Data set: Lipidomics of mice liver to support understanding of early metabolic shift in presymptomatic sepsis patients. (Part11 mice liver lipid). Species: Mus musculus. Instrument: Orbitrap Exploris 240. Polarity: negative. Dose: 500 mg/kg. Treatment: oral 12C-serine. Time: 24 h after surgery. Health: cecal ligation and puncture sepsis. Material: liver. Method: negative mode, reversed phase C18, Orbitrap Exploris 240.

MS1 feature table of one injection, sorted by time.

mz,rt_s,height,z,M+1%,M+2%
689.847,1261,8.6e4,-,-,-
810.838,1261,8.4e4,-,-,-
1051.774,1261,7.8e4,-,-,-
856.768,1261,7.7e4,-,-,-
538.882,1261,7.6e4,-,-,-
846.802,1261,7.3e4,-,-,-
1036.794,1261,6.4e4,-,-,-
766.849,1261,6.4e4,-,-,-
420.898,1261,6.4e4,-,-,-
826.817,1261,6.2e4,-,-,-
866.796,1262,2.4e5,-,-,-
1058.792,1262,2.4e5,-,-,-
802.816,1262,2.3e5,-,-,-
734.828,1262,2.2e5,-,-,-
870.803,1262,2.2e5,-,-,-
934.786,1262,2.1e5,1,51,51
1012.796,1262,2.1e5,-,-,-
666.841,1262,1.9e5,-,-,-
688.833,1262,1.9e5,-,-,-
996.757,1262,1.8e5,-,-,-
1018.750,1262,1.7e5,-,-,-
974.827,1262,1.7e5,-,-,-
1002.773,1262,1.7e5,-,-,-
824.810,1262,1.6e5,-,-,-
780.825,1262,1.6e5,-,-,-
984.785,1262,1.6e5,-,-,-
332.922,1262,1.5e5,-,-,-
950.763,1262,1.5e5,-,-,-
1006.779,1262,1.4e5,-,-,-
804.818,1262,1.4e5,-,-,-
1148.770,1262,1.3e5,-,-,-
844.802,1262,1.3e5,-,-,-
756.821,1262,1.3e5,-,-,-
818.791,1262,1.1e5,-,-,-
1142.753,1262,1.1e5,-,-,-
552.858,1262,1.0e5,-,-,-
484.871,1262,8.3e4,-,-,-
462.879,1262,7.4e4,-,-,-
720.797,1262,7.3e4,-,-,-
800.804,1262,7.0e4,-,-,-
488.886,1262,6.6e4,-,-,-
600.853,1262,6.6e4,-,-,-
962.790,1262,6.4e4,-,-,-
652.810,1262,5.9e4,-,-,-
227.497,1262,5.6e4,-,-,-
736.830,1262,5.3e4,-,-,-
750.805,1262,5.2e4,-,-,-
260.983,1262,5.0e4,-,-,-
730.822,1262,2.2e5,-,-,-
526.867,1262,2.2e5,-,-,-
708.830,1262,1.8e5,-,-,-
598.854,1262,1.7e5,-,-,-
746.802,1262,1.4e5,-,-,-
1048.763,1262,1.3e5,-,-,-
640.842,1262,1.3e5,-,-,-
882.775,1262,1.3e5,-,-,-
572.855,1262,1.3e5,-,-,-
530.867,1262,1.3e5,-,-,-
912.790,1262,1.2e5,1,72,-
1070.761,1262,1.2e5,-,-,-
1126.777,1262,1.1e5,-,-,-
829.828,1262,1.1e5,-,-,-
832.835,1262,1.1e5,-,-,-
954.768,1262,1.0e5,-,-,-
848.810,1262,9.9e4,-,-,-
680.882,1262,9.5e4,-,-,-
678.815,1262,9.3e4,-,-,-
1028.772,1262,8.2e4,-,-,-
924.757,1262,7.6e4,-,-,-
682.816,1262,6.9e4,-,-,-
1110.740,1262,6.8e4,-,-,-
476.921,1262,6.0e4,-,-,-
869.802,1262,5.7e4,-,-,-
860.785,1263,1.4e5,-,-,-
980.778,1263,1.4e5,-,-,-
644.850,1263,1.3e5,-,-,-
696.861,1263,1.2e5,-,-,-
814.788,1263,1.2e5,-,-,-
712.838,1263,1.1e5,-,-,-
620.846,1263,9.7e4,-,-,-
1086.745,1263,9.7e4,-,-,-
408.933,1263,9.5e4,-,-,-
396.891,1263,9.3e4,-,-,-
1188.742,1263,8.2e4,-,-,-
707.844,1263,8.2e4,-,-,-
916.799,1263,7.9e4,-,-,-
1050.763,1263,6.4e4,-,-,-
1132.731,1264,1.1e5,-,-,-
542.840,1264,1.1e5,-,-,-
1012.733,1264,1.0e5,-,-,-
610.828,1264,9.4e4,-,-,-
322.904,1264,2.7e5,-,-,-
458.880,1264,2.2e5,-,-,-
390.892,1264,2.1e5,-,-,-
928.773,1264,2.0e5,-,-,-
724.810,1264,1.5e5,-,-,-
656.825,1264,1.5e5,-,-,-
583.885,1264,8.0e4,-,-,-
922.756,1264,7.5e4,-,-,-
838.790,1264,7.1e4,-,-,-
474.853,1264,6.9e4,-,-,-
974.764,1264,6.4e4,-,-,-
940.739,1264,6.2e4,-,-,-
772.800,1264,6.0e4,-,-,-
740.785,1264,5.8e4,-,-,-
630.870,1264,5.2e4,-,-,-
792.795,1265,1.3e5,-,-,-
628.874,1265,1.3e5,-,-,-
588.837,1265,1.3e5,-,-,-
808.773,1265,9.3e4,-,-,-
990.744,1265,8.1e4,-,-,-
436.882,1265,6.4e4,-,-,-
866.740,1265,6.0e4,-,-,-
944.748,1266,7.2e4,-,-,-
201.941,1266,5.8e4,-,-,-
420.841,1266,2.0e5,-,-,-
239.949,1266,1.4e5,-,-,-
488.828,1266,9.1e4,-,-,-
200.859,1266,8.3e4,-,-,-
391.888,1266,7.8e4,-,-,-
410.812,1266,7.3e4,-,-,-
206.942,1266,6.5e4,-,-,-
241.947,1266,6.2e4,-,-,-
556.816,1266,6.1e4,-,-,-
717.793,1266,5.1e4,-,-,-
396.848,1267,5.6e4,-,-,-
560.886,1268,1.2e5,-,-,-
384.875,1268,1.2e5,-,-,-
260.873,1268,8.0e4,-,-,-
770.802,1268,6.7e4,-,-,-
854.769,1268,6.4e4,-,-,-
786.781,1268,6.3e4,-,-,-
300.910,1268,5.1e4,-,-,-
520.850,1268,1.4e5,-,-,-
232.922,1268,6.5e4,-,-,-
594.793,1268,5.1e4,-,-,-
452.862,1269,1.2e5,-,-,-
566.842,1269,9.2e4,-,-,-
634.828,1269,7.9e4,-,-,-
604.810,1269,5.9e4,-,-,-
702.816,1270,6.8e4,-,-,-
368.897,1270,5.6e4,-,-,-
718.793,1270,7.9e4,-,-,-
650.807,1270,7.8e4,-,-,-
328.861,1270,5.4e4,-,-,-
576.863,1272,1.4e5,1,16,-
492.898,1272,1.1e5,-,-,-
272.959,1273,1.6e5,1,30,-
316.887,1273,1.2e5,-,-,-
424.911,1274,1.4e5,-,-,-
498.853,1274,6.6e4,-,-,-
430.867,1274,6.2e4,-,-,-
582.820,1274,1.0e5,-,-,-
334.939,1274,7.1e4,-,-,-
592.837,1274,5.4e4,-,-,-
780.763,1277,5.6e4,-,-,-
690.844,1277,5.0e4,-,-,-
712.777,1277,7.9e4,-,-,-
696.799,1277,5.8e4,-,-,-
622.857,1278,7.7e4,1,29,-
322.844,1278,6.0e4,-,-,-
356.923,1279,1.1e5,1,23,-
514.833,1279,1.1e5,-,-,-
628.811,1279,6.8e4,-,-,-
227.894,1280,1.4e5,-,-,-
241.946,1280,1.3e5,-,-,-
205.988,1280,8.3e4,-,-,-
225.798,1281,7.9e4,-,-,-
200.859,1282,1.9e5,-,-,-
227.796,1282,6.5e4,-,-,-
554.869,1283,1.1e5,-,-,-
294.894,1283,6.0e4,-,-,-
229.920,1287,2.8e5,-,-,-
217.865,1287,2.5e5,-,-,-
231.917,1287,1.4e5,-,-,-
241.946,1287,1.3e5,-,-,-
225.799,1287,1.1e5,-,-,-
252.927,1287,8.4e4,-,-,-
239.903,1287,8.4e4,-,-,-
221.889,1287,7.6e4,-,-,-
227.796,1287,6.7e4,-,-,-
313.968,1287,6.6e4,-,-,-
429.877,1287,6.1e4,-,-,-
274.960,1287,5.9e4,-,-,-
550.798,1287,5.7e4,-,-,-
680.758,1287,5.1e4,-,-,-
227.894,1287,1.5e5,-,-,-
352.853,1287,1.4e5,-,-,-
482.811,1287,7.7e4,-,-,-
271.921,1287,6.4e4,-,-,-
352.854,1301,2.1e5,-,-,-
227.894,1301,1.2e5,-,-,-
241.946,1301,1.2e5,-,-,-
420.841,1301,6.2e4,-,-,-
696.736,1301,5.9e4,-,-,-
225.897,1309,2.2e5,-,-,-
239.949,1309,2.2e5,-,-,-
482.811,1309,5.0e4,-,-,-
365.884,1311,7.6e4,-,-,-
